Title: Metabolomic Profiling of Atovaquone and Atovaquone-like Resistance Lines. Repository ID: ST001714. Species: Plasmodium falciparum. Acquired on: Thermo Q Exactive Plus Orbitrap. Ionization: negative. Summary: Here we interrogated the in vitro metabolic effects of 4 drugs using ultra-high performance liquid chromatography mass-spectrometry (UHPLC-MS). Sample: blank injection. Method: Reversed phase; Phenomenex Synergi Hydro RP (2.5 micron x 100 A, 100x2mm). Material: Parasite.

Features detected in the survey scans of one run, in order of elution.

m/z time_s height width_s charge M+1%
330.193 918 6.2e4 22 - -
181.050 918 5.8e4 4 - -
507.993 918 5.7e4 13 - -
350.180 918 5.7e4 7 - -
205.050 918 5.3e4 15 - -
411.396 918 3.0e5 14 1 29
241.085 918 7.0e4 7 - -
203.093 919 1.6e5 9 - -
230.140 919 2.4e5 20 - -
181.087 919 1.5e5 11 - -
144.987 919 8.8e4 13 - -
473.413 919 7.5e4 12 - -
213.113 920 9.4e4 24 - -
549.953 920 6.1e4 20 - -
296.187 921 2.7e5 7 1 15
297.218 921 1.4e5 9 - -
227.129 921 1.3e5 25 - -
349.106 921 1.2e5 7 - -
301.250 921 1.0e5 18 - -
359.135 921 7.1e4 7 - -
202.145 921 6.4e4 16 - -
820.131 921 5.8e4 17 - -
242.176 921 5.7e4 17 - -
149.061 921 1.5e5 11 - -
225.161 921 5.5e4 15 - -
258.171 922 1.5e5 16 - -
194.989 922 6.8e4 7 - -
113.097 922 2.9e5 8 - -
314.234 922 1.7e5 9 1 19
221.139 922 1.3e5 22 - -
289.177 922 6.6e4 27 - -
212.166 923 3.2e5 8 - -
266.213 923 2.7e5 8 1 15
216.124 923 2.5e5 17 - -
222.150 923 2.5e5 15 1 17
228.124 923 2.2e5 16 1 13
240.124 923 1.8e5 23 - -
212.129 923 1.4e5 26 - -
273.182 923 1.3e5 19 - -
128.108 923 1.0e5 8 - -
289.213 923 1.0e5 22 - -
227.177 923 9.9e4 22 - -
188.129 923 8.4e4 18 - -
201.113 923 8.1e4 17 - -
229.192 923 6.4e4 16 - -
357.073 923 6.0e4 5 - -
397.307 924 1.8e5 10 1 23
256.156 924 1.6e5 13 - -
173.118 924 1.4e5 7 - -
290.161 924 8.3e4 26 - -
337.286 924 6.5e4 11 - -
371.292 924 6.3e4 21 - -
173.129 924 1.4e5 14 - -
330.265 924 8.3e4 31 - -
119.035 924 5.4e4 17 - -
203.129 925 1.8e5 19 - -
247.155 925 1.0e5 8 - -
246.135 925 7.3e4 38 - -
216.161 925 6.4e4 17 - -
229.145 925 5.6e4 23 - -
210.150 925 1.6e5 18 - -
209.080 925 1.3e5 7 - -
299.234 925 1.2e5 19 - -
169.098 925 6.4e4 8 - -
259.203 925 6.3e4 17 - -
244.119 925 6.3e4 23 - -
172.134 925 5.7e4 18 - -
291.201 925 5.6e4 16 - -
223.145 925 5.4e4 14 - -
224.129 926 3.9e5 12 1 13
276.199 926 2.9e5 16 1 13
200.166 926 2.0e5 16 - -
125.097 926 1.9e5 14 - -
211.098 926 1.6e5 12 - -
215.176 926 1.4e5 18 - -
154.087 926 1.4e5 13 - -
288.218 926 1.3e5 10 - -
275.150 926 1.0e5 14 - -
284.151 926 9.6e4 9 - -
272.187 926 7.9e4 24 - -
288.146 926 7.8e4 22 - -
387.323 926 7.4e4 14 - -
270.135 926 6.9e4 14 - -
275.203 926 6.8e4 15 - -
315.229 926 6.5e4 31 - -
183.066 926 6.0e4 11 - -
369.276 926 5.5e4 21 - -
316.177 926 5.3e4 24 - -
288.246 926 1.4e5 4 - -
301.213 926 1.1e5 11 - -
301.177 926 7.4e4 30 - -
327.038 926 5.9e4 41 - -
228.197 927 3.3e5 8 1 15
251.051 927 1.0e5 23 - -
227.093 928 1.6e5 7 - -
368.242 928 6.9e4 9 - -
196.355 928 5.5e4 6 - -
348.257 929 2.3e5 7 - -
179.035 929 1.2e5 5 - -
182.010 929 1.1e5 5 - -
252.091 929 7.0e4 7 - -
448.365 929 5.7e4 9 - -
347.260 929 5.4e4 8 - -
270.208 929 3.2e5 19 1 17
391.267 929 2.1e5 8 1 15
298.239 929 1.9e5 10 1 18
215.093 929 9.9e4 7 - -
183.103 929 8.6e4 16 - -
343.261 929 8.3e4 32 - -
313.213 929 5.8e4 8 - -
214.145 930 4.0e5 7 1 13
290.197 930 3.3e5 16 - -
276.182 930 2.3e5 14 - -
113.061 930 1.8e5 4 - -
254.140 930 1.6e5 6 - -
270.171 930 1.1e5 22 - -
299.150 930 1.1e5 7 - -
359.171 930 1.0e5 5 - -
266.153 930 1.0e5 13 - -
255.172 930 9.9e4 28 - -
250.181 930 9.5e4 7 - -
315.193 930 7.8e4 39 - -
210.114 930 7.3e4 14 - -
196.098 930 7.2e4 26 - -
150.092 930 7.1e4 5 - -
320.206 930 7.0e4 19 - -
238.145 930 6.3e4 9 - -
240.161 930 5.5e4 13 - -
401.339 931 2.5e5 32 1 23
517.422 931 6.8e4 11 1 31
271.203 931 6.6e4 7 - -
318.246 933 9.6e4 8 1 18
570.256 934 8.7e4 5 1 31
598.396 935 8.6e4 6 1 40
540.282 935 3.8e5 5 1 28
379.138 935 1.2e5 8 1 20
542.297 935 1.2e5 6 1 28
323.131 936 1.9e5 8 1 17
602.266 936 1.9e5 6 - -
387.166 936 1.7e5 7 1 21
554.370 936 1.7e5 6 1 34
655.298 936 1.1e5 5 1 36
396.171 936 1.0e5 8 - -
453.213 936 9.7e4 6 1 20
514.266 936 9.3e4 5 1 29
397.168 937 4.0e5 8 1 20
512.323 937 3.4e5 7 1 31
471.224 937 2.7e5 6 1 23
272.151 937 1.5e5 13 1 20
429.086 937 1.0e5 7 1 20
367.138 937 8.1e4 8 1 20
395.111 937 8.1e4 7 - -
521.162 937 6.5e4 8 1 22
261.134 937 6.2e4 8 - -
314.198 937 5.5e4 46 - -
285.182 937 8.7e4 11 1 18
512.287 937 6.8e4 7 1 34
455.229 938 4.0e5 8 1 26
467.229 939 6.3e4 8 1 26
285.255 940 1.5e5 13 - -
345.240 940 6.9e4 11 1 17
272.187 941 1.2e5 10 1 19
427.354 942 6.3e4 10 1 26
385.308 943 3.4e5 12 1 25
260.187 943 2.6e5 19 1 15
375.279 943 1.2e5 8 - -
383.292 943 1.1e5 9 - -
497.397 943 8.5e4 8 1 29
356.209 943 5.7e4 10 - -
485.396 943 7.0e4 15 1 24
443.350 945 1.1e5 11 1 26
339.302 945 1.8e5 11 - -
300.218 945 1.3e5 9 1 16
415.318 945 1.2e5 10 1 25
341.245 945 9.8e4 7 - -
401.302 945 5.4e4 24 1 20
299.150 946 6.4e4 7 1 14
254.213 947 9.9e4 9 1 16
386.255 947 8.2e4 27 1 21
359.171 947 6.9e4 7 1 21
415.282 948 2.6e5 15 1 23
455.350 948 1.3e5 7 1 39
515.407 948 1.5e5 17 1 29
402.286 948 1.4e5 15 1 23
390.287 948 1.3e5 23 - -
360.276 948 6.4e4 13 - -
360.240 948 6.3e4 16 1 19
346.224 948 5.6e4 14 - -
374.255 949 2.5e5 10 1 21
390.250 949 5.5e4 10 1 21
321.228 950 1.0e5 12 - -
403.282 950 6.6e4 24 - -
317.092 951 2.7e5 10 1 13
259.136 951 2.6e5 10 1 12
523.287 951 1.9e5 6 1 25
323.109 951 1.6e5 13 1 15
326.202 951 1.5e5 6 - -
423.198 951 1.3e5 8 1 19
417.181 951 1.1e5 6 1 20
358.224 951 7.9e4 18 1 19
